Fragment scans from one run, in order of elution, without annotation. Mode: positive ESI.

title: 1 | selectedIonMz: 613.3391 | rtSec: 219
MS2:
[613.3386,100] [303.0490,2]

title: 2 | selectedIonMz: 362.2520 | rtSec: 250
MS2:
[362.2522,6] [251.1995,5] [245.1637,5] [244.1628,13] [243.1573,100] [233.1965,4] [229.1446,4] [163.1136,3]
[153.1282,5] [135.1143,11] [121.1010,3] [97.0631,3]

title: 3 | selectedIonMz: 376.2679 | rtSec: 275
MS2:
[376.2657,10] [259.1830,5] [258.1759,21] [257.1736,100] [149.1322,8]

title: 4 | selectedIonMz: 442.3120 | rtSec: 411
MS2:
[442.3136,100] [335.1522,5] [325.2731,10] [324.2678,5] [323.2547,6] [261.2194,7] [193.9156,6]

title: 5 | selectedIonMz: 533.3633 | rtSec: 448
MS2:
[533.3641,100]

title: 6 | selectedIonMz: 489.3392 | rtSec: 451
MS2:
[489.3401,100] [437.1881,6] [419.1770,13] [401.1706,7] [366.1462,6] [365.1497,6]

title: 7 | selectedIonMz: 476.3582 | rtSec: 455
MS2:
[437.1905,11] [357.2308,4] [318.2294,16] [288.2162,6] [283.2657,5] [274.2007,5] [269.1725,5] [260.1838,7]
[246.1707,8] [243.1620,6] [237.1173,9] [232.1546,5] [225.1514,5] [219.1411,6] [218.1376,46] [216.1308,12]
[215.1267,100] [213.1447,5] [206.1326,9] [205.1307,37] [200.1378,9] [199.1329,65] [171.1346,6] [169.1215,5]
[130.0864,16] [125.0961,7] [99.0429,12] [97.1004,5]

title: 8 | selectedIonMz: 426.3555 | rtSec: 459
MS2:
[426.3618,16] [419.1722,7] [308.2650,26] [307.2601,100] [149.1301,8] [133.1014,5] [109.1045,5] [95.0863,8]

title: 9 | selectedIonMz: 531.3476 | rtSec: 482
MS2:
[531.3496,100] [529.3087,5]

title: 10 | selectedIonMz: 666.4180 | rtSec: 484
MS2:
[666.4174,100] [663.4327,5] [377.2183,5] [177.1141,4]

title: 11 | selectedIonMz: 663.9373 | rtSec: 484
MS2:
[377.2048,91] [289.1670,90] [133.0853,100]

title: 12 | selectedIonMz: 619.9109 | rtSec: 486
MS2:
[463.2444,31] [333.1874,51] [188.0975,43] [177.1135,100] [166.0882,55] [144.0780,43] [133.0857,59]

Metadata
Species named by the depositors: Homo sapiens
Acquired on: maXis
Material: child mattress dust
Health: no asthma
Data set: Mattress Dust
MassIVE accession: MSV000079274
